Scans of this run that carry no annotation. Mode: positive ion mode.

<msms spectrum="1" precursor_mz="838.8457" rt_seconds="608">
<mz>158.9668 177.0216 184.0602 216.9262 226.9516 294.9403 297.9966 298.0254 325.2139 352.9025 362.9223 430.8980 498.8745 498.9172</mz>
<relInt>9 3 5 4 100 10 3 3 3 4 22 12 4 5</relInt>
</msms>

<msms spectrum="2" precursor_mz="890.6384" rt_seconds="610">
<mz>158.9594 216.9167 226.9162 226.9516 342.8714 362.9038 420.8759 822.4886 822.6472 823.5023 823.6476 824.5246 824.6214 824.6634</mz>
<relInt>11 12 8 46 7 7 10 10 100 11 61 8 8 14</relInt>
</msms>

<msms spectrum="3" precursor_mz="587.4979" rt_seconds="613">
<mz>301.2032 302.1845 305.2087 305.2484 306.2231 306.2516 327.2303 328.1913 328.2273 329.2376 451.2444 584.4618 585.4535 587.5000</mz>
<relInt>3 2 6 11 4 4 10 2 11 4 6 3 3 100</relInt>
</msms>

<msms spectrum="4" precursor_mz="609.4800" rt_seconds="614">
<mz>327.2254 328.2281 329.2339 609.4810</mz>
<relInt>100 21 2 15</relInt>
</msms>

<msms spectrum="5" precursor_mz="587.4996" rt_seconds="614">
<mz>176.0655 301.2129 302.1891 302.2141 303.1922 305.1747 305.2429 306.2535 327.2179 328.2292 329.2343 584.4551 585.4816 587.4995</mz>
<relInt>1 6 2 5 2 2 18 4 4 7 4 3 3 100</relInt>
</msms>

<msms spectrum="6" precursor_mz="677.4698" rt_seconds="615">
<mz>327.2247 328.2305 329.2203 609.4806 610.4851 611.4889</mz>
<relInt>100 20 3 47 21 4</relInt>
</msms>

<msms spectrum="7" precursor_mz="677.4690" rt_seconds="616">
<mz>327.2254 328.2302 329.2357 609.4830 610.4849 611.4936</mz>
<relInt>100 19 3 44 15 4</relInt>
</msms>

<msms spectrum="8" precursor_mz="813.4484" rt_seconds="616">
<mz>146.9842 200.9513 226.9460 327.2253 328.2321 461.3011 462.3015 609.4832 610.4872 611.4318 611.4794 678.4602 743.5551 744.5693</mz>
<relInt>4 3 5 77 16 12 3 100 45 5 8 3 8 3</relInt>
</msms>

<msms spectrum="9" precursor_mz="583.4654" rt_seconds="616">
<mz>158.9540 172.9808 175.0353 176.0609 226.9484 264.2697 301.2118 302.2222 305.2389 327.2251 328.2325 329.2380 580.5209 583.4654</mz>
<relInt>5 4 5 6 4 4 74 4 6 100 22 5 4 23</relInt>
</msms>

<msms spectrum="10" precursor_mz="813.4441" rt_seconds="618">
<mz>146.9786 200.9496 226.9523 270.9822 327.2270 328.2326 336.9207 404.9236 461.2962 609.3861 609.4822 610.4767 611.4866 743.5564</mz>
<relInt>8 22 15 13 72 19 9 7 21 17 100 44 14 11</relInt>
</msms>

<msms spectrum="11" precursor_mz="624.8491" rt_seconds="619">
<mz>158.9639 180.9368 200.9549 216.9229 218.9196 226.9506 352.9055 395.9540 455.9860 540.0043 558.0182 622.0240 622.9729 623.0305</mz>
<relInt>21 4 5 23 4 45 5 4 4 13 6 100 7 14</relInt>
</msms>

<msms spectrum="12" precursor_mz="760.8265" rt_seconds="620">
<mz>158.9648 175.0266 184.0684 185.0632 216.9221 218.9050 226.9515 284.9104 294.9306 352.8727 352.9012 354.8764 420.8843 635.5140</mz>
<relInt>22 6 55 6 36 10 100 6 6 12 16 8 8 6</relInt>
</msms>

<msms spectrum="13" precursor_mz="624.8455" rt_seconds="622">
<mz>158.9604 162.0507 176.0590 216.9232 226.9454 227.9526 331.9509 477.9798 539.9642 539.9988 541.0020 621.8937 622.0294 623.0297</mz>
<relInt>30 6 6 37 67 6 6 7 7 14 5 7 100 20</relInt>
</msms>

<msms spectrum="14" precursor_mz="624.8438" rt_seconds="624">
<mz>158.9613 216.9224 217.0739 218.9160 226.9506 331.9615 353.9612 477.9848 539.9822 540.0129 558.0182 621.8935 622.0274 623.0195</mz>
<relInt>31 52 6 14 50 7 6 10 14 24 7 7 100 19</relInt>
</msms>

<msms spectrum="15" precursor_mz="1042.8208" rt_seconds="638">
<mz>158.9700 226.9518 294.9066 294.9429 336.9268 362.8500 362.9274 378.9782 430.9102 498.8915 566.8804 770.9608 836.6511 837.6768</mz>
<relInt>7 100 7 11 6 7 49 6 45 10 10 7 11 7</relInt>
</msms>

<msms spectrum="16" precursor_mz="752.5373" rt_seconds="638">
<mz>216.9221 226.9528 616.4667 616.5601 617.5552 618.5708 709.2449 709.3797 710.3762 711.2637 711.3753 712.2750 712.3798 713.3998</mz>
<relInt>6 13 5 29 8 4 8 100 57 8 65 5 20 8</relInt>
</msms>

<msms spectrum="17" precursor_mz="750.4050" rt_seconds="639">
<mz>216.9278 226.9491 270.9725 616.4902 616.5599 693.3490 709.3768 710.2490 710.3840 711.3793 712.2742 712.3832 713.3807 750.4086</mz>
<relInt>3 5 3 3 14 3 100 3 48 51 3 18 4 4</relInt>
</msms>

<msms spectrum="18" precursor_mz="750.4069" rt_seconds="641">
<mz>158.9646 216.9226 226.9513 270.9775 616.5646 617.5598 693.3524 709.3765 710.3801 711.2053 711.2588 711.3740 712.3756 713.3958</mz>
<relInt>3 4 8 3 9 3 4 100 46 3 5 57 16 2</relInt>
</msms>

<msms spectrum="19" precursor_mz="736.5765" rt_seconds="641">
<mz>134.9771 158.9646 176.0207 202.0061 216.9167 218.9203 226.9500 270.9502 328.9383 668.4326 668.5891 669.5945 670.5944 691.5133</mz>
<relInt>7 10 5 6 5 7 45 7 6 8 100 41 14 8</relInt>
</msms>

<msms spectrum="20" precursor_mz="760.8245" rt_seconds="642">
<mz>124.9977 134.9998 158.9649 184.0734 185.0788 200.9477 216.9248 218.9163 226.9492 294.9269 352.9022 354.8956 420.8853 422.8778</mz>
<relInt>10 17 12 53 9 21 78 14 100 10 28 11 13 10</relInt>
</msms>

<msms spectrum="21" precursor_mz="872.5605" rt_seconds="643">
<mz>158.9401 158.9626 216.9293 226.9497 270.9727 294.9278 352.8336 362.9371 392.9021 430.9001 670.6093 808.6048 868.6966 869.7340</mz>
<relInt>9 57 6 100 7 6 5 11 5 13 5 6 5 5</relInt>
</msms>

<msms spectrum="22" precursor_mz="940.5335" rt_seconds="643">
<mz>146.9794 158.9633 216.9240 226.9479 267.2701 270.9768 294.9371 336.9339 362.8979 362.9254 430.9112 483.2477 668.5934 669.5370</mz>
<relInt>7 16 11 100 6 19 13 11 6 11 7 6 12 7</relInt>
</msms>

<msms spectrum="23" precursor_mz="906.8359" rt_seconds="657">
<mz>158.9646 216.9243 226.9519 294.9349 355.2581 362.9226 363.9197 430.9047 434.9276 498.8535 498.8948 566.8802 706.5812 837.6637</mz>
<relInt>7 6 100 15 6 34 4 32 4 3 7 7 3 3</relInt>
</msms>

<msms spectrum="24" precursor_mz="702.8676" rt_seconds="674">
<mz>158.9629 159.9647 226.8822 226.9500 227.9567 228.9487 294.9391 362.9282 430.9128</mz>
<relInt>26 2 2 100 3 2 6 13 2</relInt>
</msms>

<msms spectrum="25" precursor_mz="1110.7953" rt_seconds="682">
<mz>158.9624 226.9489 270.9821 294.9206 362.9255 363.9334 430.9090 431.9236 498.8964 566.8849 634.8630 702.8345 770.8598 838.8192</mz>
<relInt>27 100 7 8 56 9 71 9 47 26 18 13 12 9</relInt>
</msms>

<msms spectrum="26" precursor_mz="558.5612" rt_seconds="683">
<mz>134.9681 158.9635 161.0029 177.0543 216.9202 217.0817 218.0757 220.9886 226.9546 242.0704 292.9520 404.9976 556.5012 558.5549</mz>
<relInt>9 8 5 5 18 6 6 5 16 5 5 5 6 100</relInt>
</msms>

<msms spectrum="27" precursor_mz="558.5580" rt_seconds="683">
<mz>135.0044 149.0112 158.9609 176.0635 216.9202 217.0809 218.9119 226.9281 226.9501 277.1555 287.1154 357.2522 556.5602 558.5653</mz>
<relInt>8 6 12 7 18 7 9 7 12 4 6 4 10 100</relInt>
</msms>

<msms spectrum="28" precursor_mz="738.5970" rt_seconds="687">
<mz>158.9603 176.0666 193.0102 200.9518 226.9042 226.9509 670.4372 670.4659 670.5536 670.6093 671.4916 671.6119 672.5945 672.6221</mz>
<relInt>15 8 4 4 6 31 7 8 24 100 4 45 10 12</relInt>
</msms>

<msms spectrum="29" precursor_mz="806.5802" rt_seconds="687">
<mz>135.0060 146.9781 158.9641 226.9506 270.9794 287.1297 309.9918 625.5068 670.4218 670.4922 670.6107 671.5138 671.6203 672.5988</mz>
<relInt>7 20 11 29 10 4 5 7 10 9 100 5 34 12</relInt>
</msms>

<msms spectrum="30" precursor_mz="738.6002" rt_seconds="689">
<mz>158.9497 175.0365 226.9517 270.9750 329.0088 362.9215 430.9160 670.3901 670.6057 671.4705 671.6133 672.6216 674.5930 674.6393</mz>
<relInt>4 3 16 4 4 5 3 4 100 3 49 13 3 3</relInt>
</msms>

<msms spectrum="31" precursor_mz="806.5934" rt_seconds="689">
<mz>146.9617 146.9868 158.9642 176.0488 184.0727 226.9560 270.9757 362.9214 625.5295 670.5142 670.6125 671.5528 671.6141 672.6230</mz>
<relInt>7 6 8 4 4 15 5 5 5 14 100 13 50 21</relInt>
</msms>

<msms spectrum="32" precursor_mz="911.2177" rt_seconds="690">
<mz>158.9632 225.0444 226.9487 239.0929 240.0902 299.0609 355.0635 357.0593 359.0206 361.0266 362.9226 429.0940 430.9044 911.2125</mz>
<relInt>17 13 44 31 17 27 24 13 16 14 14 18 14 100</relInt>
</msms>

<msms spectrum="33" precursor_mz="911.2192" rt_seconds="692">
<mz>167.0566 225.0448 226.9513 239.0953 240.0941 299.0622 300.0580 355.0679 356.0690 357.0705 359.0288 360.0246 431.0887 911.2222</mz>
<relInt>11 16 27 22 9 13 13 19 13 9 14 13 8 100</relInt>
</msms>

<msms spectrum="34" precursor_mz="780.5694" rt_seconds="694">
<mz>146.9791 158.9485 158.9679 174.9525 226.9471 336.9268 362.9263 577.5341 599.4824 644.4580 644.5947 645.5935 646.5910 723.4929</mz>
<relInt>11 4 5 4 13 4 7 4 4 7 100 37 12 4</relInt>
</msms>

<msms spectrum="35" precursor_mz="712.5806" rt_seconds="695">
<mz>135.0054 158.9314 158.9648 173.0369 176.0686 216.1299 226.9515 301.0276 312.0359 644.5969 645.4161 645.5580 645.6040 646.6004</mz>
<relInt>3 3 7 5 5 3 12 3 3 100 3 21 34 11</relInt>
</msms>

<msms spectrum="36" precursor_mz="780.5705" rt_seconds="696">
<mz>146.9765 158.9608 187.9969 226.9473 236.9961 358.9322 443.1991 577.5197 599.4976 600.4975 644.3856 644.5903 645.6015 646.5867</mz>
<relInt>13 10 5 26 5 4 5 8 6 4 6 100 44 8</relInt>
</msms>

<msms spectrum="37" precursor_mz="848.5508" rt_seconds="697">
<mz>146.9821 158.9320 158.9613 216.9236 226.9501 270.9837 294.9333 340.9603 352.8879 362.9138 599.4784 644.5805 646.6058 723.5008</mz>
<relInt>10 10 50 7 100 10 10 8 8 7 8 22 7 12</relInt>
</msms>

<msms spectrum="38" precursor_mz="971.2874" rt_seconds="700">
<mz>96.0826 158.9604 226.8882 226.9505 227.9567 292.9661 294.9379 362.9215 430.9121 431.9102 498.8865 566.8951 632.9561 634.8821</mz>
<relInt>5 18 9 100 9 5 15 40 38 8 9 14 5 7</relInt>
</msms>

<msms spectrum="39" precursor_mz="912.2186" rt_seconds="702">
<mz>158.9633 167.0556 226.9500 239.0907 240.0966 294.9281 355.0699 356.0736 357.0697 358.0714 359.0166 430.8963 431.0832 912.2143</mz>
<relInt>20 15 59 20 15 12 16 17 15 10 11 12 15 100</relInt>
</msms>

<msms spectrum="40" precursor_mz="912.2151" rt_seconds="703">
<mz>158.9642 167.0549 226.9503 239.0916 241.0895 299.0620 356.0590 357.0648 358.0680 361.0211 362.9265 430.9070 498.8881 912.2154</mz>
<relInt>30 10 84 14 9 13 12 9 10 16 15 13 11 100</relInt>
</msms>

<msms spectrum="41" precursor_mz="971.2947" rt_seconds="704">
<mz>135.0049 146.9825 158.9652 226.8881 226.9510 270.9741 294.9382 362.8667 362.9239 430.8432 430.9145 498.8963 566.8867 634.8896</mz>
<relInt>7 5 17 5 100 8 22 6 37 6 39 12 7 7</relInt>
</msms>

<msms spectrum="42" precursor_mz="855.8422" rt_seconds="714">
<mz>158.9678 176.0523 176.0691 216.9255 226.9515 243.9388 294.9490 312.0383 362.9286 379.8832 379.9162 382.9733 447.8910 451.2571</mz>
<relInt>20 7 8 7 100 22 14 7 12 7 14 6 14 8</relInt>
</msms>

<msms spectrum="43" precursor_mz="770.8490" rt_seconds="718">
<mz>158.9638 226.9510 227.9335 227.9597 228.9591 294.9374 362.9218 430.9133</mz>
<relInt>27 100 2 3 2 10 12 7</relInt>
</msms>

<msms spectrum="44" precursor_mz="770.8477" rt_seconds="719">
<mz>158.9624 226.9495 227.9481 294.9367 362.9255 430.9096</mz>
<relInt>20 100 3 12 14 9</relInt>
</msms>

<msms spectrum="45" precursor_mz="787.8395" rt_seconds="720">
<mz>158.9608 176.0607 184.0697 226.9504 243.9384 270.9755 311.0005 311.9341 311.9631 312.0070 312.0415 312.9731 362.9162 430.9045</mz>
<relInt>8 13 71 100 18 11 6 6 6 15 17 6 11 12</relInt>
</msms>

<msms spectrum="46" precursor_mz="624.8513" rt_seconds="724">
<mz>158.9636 176.0612 200.9517 216.9180 218.9184 226.9513 352.8987 393.9747 422.9603 540.0060 541.0075 558.0218 622.0303 623.0287</mz>
<relInt>25 6 16 30 9 49 7 7 7 14 13 10 100 24</relInt>
</msms>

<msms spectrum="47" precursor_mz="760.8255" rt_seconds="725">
<mz>158.9486 158.9641 184.0735 200.9468 216.9220 218.9185 226.9526 270.9724 294.9416 352.8949 362.9361 420.8853 422.8732 690.6228</mz>
<relInt>14 14 100 9 46 15 100 5 8 15 7 8 6 5</relInt>
</msms>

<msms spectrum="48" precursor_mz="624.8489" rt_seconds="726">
<mz>158.9657 200.9523 216.9201 218.9186 226.9523 393.9605 413.9770 475.9831 477.9925 540.0092 622.0316 622.9178 623.0414 623.2994</mz>
<relInt>32 12 34 19 48 6 7 6 9 22 100 6 21 5</relInt>
</msms>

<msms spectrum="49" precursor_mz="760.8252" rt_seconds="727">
<mz>158.9663 184.0150 184.0722 185.0724 200.9571 216.9219 218.9208 226.9515 270.9766 294.9256 352.8969 362.9294 420.8851 690.6376</mz>
<relInt>12 3 100 4 6 23 13 52 2 4 7 5 3 2</relInt>
</msms>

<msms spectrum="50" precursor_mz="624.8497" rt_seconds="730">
<mz>158.9619 200.9503 216.9234 218.9230 226.9508 290.9245 393.9603 476.0029 477.9966 540.0075 540.9802 621.8247 622.0292 623.0366</mz>
<relInt>15 6 25 7 36 3 5 3 10 14 4 4 100 22</relInt>
</msms>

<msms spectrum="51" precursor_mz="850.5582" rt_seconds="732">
<mz>146.9805 200.9524 226.9516 352.9006 577.5183 599.4906 600.4918 723.4907 724.4893 782.4203 782.5736 783.4680 783.5735 784.5558</mz>
<relInt>100 18 46 9 30 37 24 46 22 13 98 10 42 10</relInt>
</msms>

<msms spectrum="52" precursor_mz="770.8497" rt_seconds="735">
<mz>158.9619 226.9498 227.9553 294.9298 362.9231 363.9308 430.8185 430.9114 498.8976 566.8861 634.8798</mz>
<relInt>10 100 3 9 41 2 2 31 8 3 3</relInt>
</msms>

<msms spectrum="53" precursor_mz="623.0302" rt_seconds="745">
<mz>269.9395 331.9521 351.9588 393.9710 413.9811 415.9726 455.9887 475.9953 477.9905 540.0071 541.0135 558.0164 559.0165 623.0302</mz>
<relInt>8 13 11 24 19 15 24 30 57 100 11 33 10 92</relInt>
</msms>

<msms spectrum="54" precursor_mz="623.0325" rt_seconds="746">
<mz>290.9225 331.9508 351.9577 393.9712 413.9771 415.9716 455.9931 457.9829 475.9977 477.9885 540.0058 541.0021 558.0168 623.0300</mz>
<relInt>11 11 17 28 23 17 22 8 27 48 100 19 35 99</relInt>
</msms>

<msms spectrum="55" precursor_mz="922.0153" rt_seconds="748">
<mz>301.0900 301.1110 301.1401 302.1434 575.8106 677.9846 789.9881 922.0143</mz>
<relInt>5 8 16 4 5 5 6 100</relInt>
</msms>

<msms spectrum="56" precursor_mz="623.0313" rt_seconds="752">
<mz>289.9411 331.9538 351.9621 393.9713 413.9768 415.9717 455.9896 457.9854 475.9962 477.9883 540.0065 541.0115 558.0199 623.0315</mz>
<relInt>7 16 12 24 19 20 24 7 30 44 100 10 32 81</relInt>
</msms>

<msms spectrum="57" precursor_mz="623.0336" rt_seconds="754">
<mz>331.9550 351.9585 353.9557 393.9706 413.9799 415.9721 455.9887 457.9824 475.9945 477.9887 540.0071 541.0111 558.0177 623.0318</mz>
<relInt>17 9 8 26 15 14 20 8 26 42 100 10 38 89</relInt>
</msms>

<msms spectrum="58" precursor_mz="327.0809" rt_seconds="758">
<mz>152.0605 153.0725 170.8662 172.8619 215.9016 224.8991 226.8937 229.0835 233.0367 234.0482 251.0524 254.8939 282.8836 327.0761</mz>
<relInt>15 10 10 19 8 34 100 9 20 10 19 28 26 18</relInt>
</msms>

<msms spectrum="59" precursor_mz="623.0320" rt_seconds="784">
<mz>289.9430 331.9544 351.9531 393.9704 413.9772 415.9736 455.9911 457.9777 475.9922 477.9889 540.0075 541.0091 558.0172 623.0315</mz>
<relInt>8 13 7 23 16 15 21 7 23 40 100 12 35 88</relInt>
</msms>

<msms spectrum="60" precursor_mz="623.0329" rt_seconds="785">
<mz>289.9445 331.9524 351.9586 393.9694 413.9775 415.9712 455.9866 457.9830 475.9945 477.9896 540.0064 541.0090 558.0187 623.0327</mz>
<relInt>8 12 9 24 14 14 18 7 23 39 100 11 32 88</relInt>
</msms>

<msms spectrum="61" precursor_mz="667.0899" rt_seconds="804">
<mz>239.0905 327.0775 331.9563 359.0289 494.0164 515.1134 540.0005 540.9843 558.0188 621.8777 622.0330 623.0319 624.0304</mz>
<relInt>4 4 4 5 4 5 12 4 10 6 100 34 7</relInt>
</msms>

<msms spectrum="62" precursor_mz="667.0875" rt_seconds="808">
<mz>467.1582 477.9919 540.0138 558.0247 621.9366 622.0289 622.9656 623.0317</mz>
<relInt>4 6 7 5 15 100 5 17</relInt>
</msms>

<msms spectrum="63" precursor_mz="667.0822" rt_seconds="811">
<mz>103.0101 441.0090 442.8730 456.0006 479.0091 521.9957 539.9965 621.9298 622.0303 623.0366</mz>
<relInt>4 3 4 4 4 3 12 6 100 26</relInt>
</msms>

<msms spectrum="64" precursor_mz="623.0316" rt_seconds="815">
<mz>289.9426 331.9550 351.9598 393.9695 413.9734 415.9734 455.9883 457.9816 475.9936 477.9901 540.0060 541.0085 558.0156 623.0319</mz>
<relInt>8 15 10 25 16 15 21 8 27 41 100 15 35 91</relInt>
</msms>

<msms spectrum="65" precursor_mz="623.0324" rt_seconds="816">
<mz>289.9430 290.9240 331.9519 351.9615 393.9696 413.9778 415.9707 455.9886 475.9942 477.9890 540.0072 541.0067 558.0165 623.0309</mz>
<relInt>7 6 13 10 24 17 16 19 25 39 100 12 33 94</relInt>
</msms>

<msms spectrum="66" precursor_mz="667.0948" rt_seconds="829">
<mz>338.1523 393.9675 478.0011 480.7959 519.9362 539.9634 540.0176 558.0136 602.0237 621.9385 622.0247 623.0347</mz>
<relInt>4 3 6 3 3 5 8 3 4 10 100 17</relInt>
</msms>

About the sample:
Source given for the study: animalia
Acquired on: maXis
Preparation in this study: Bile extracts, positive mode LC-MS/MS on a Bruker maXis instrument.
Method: positive mode LC-MS/MS, maXis
Material: bile
Data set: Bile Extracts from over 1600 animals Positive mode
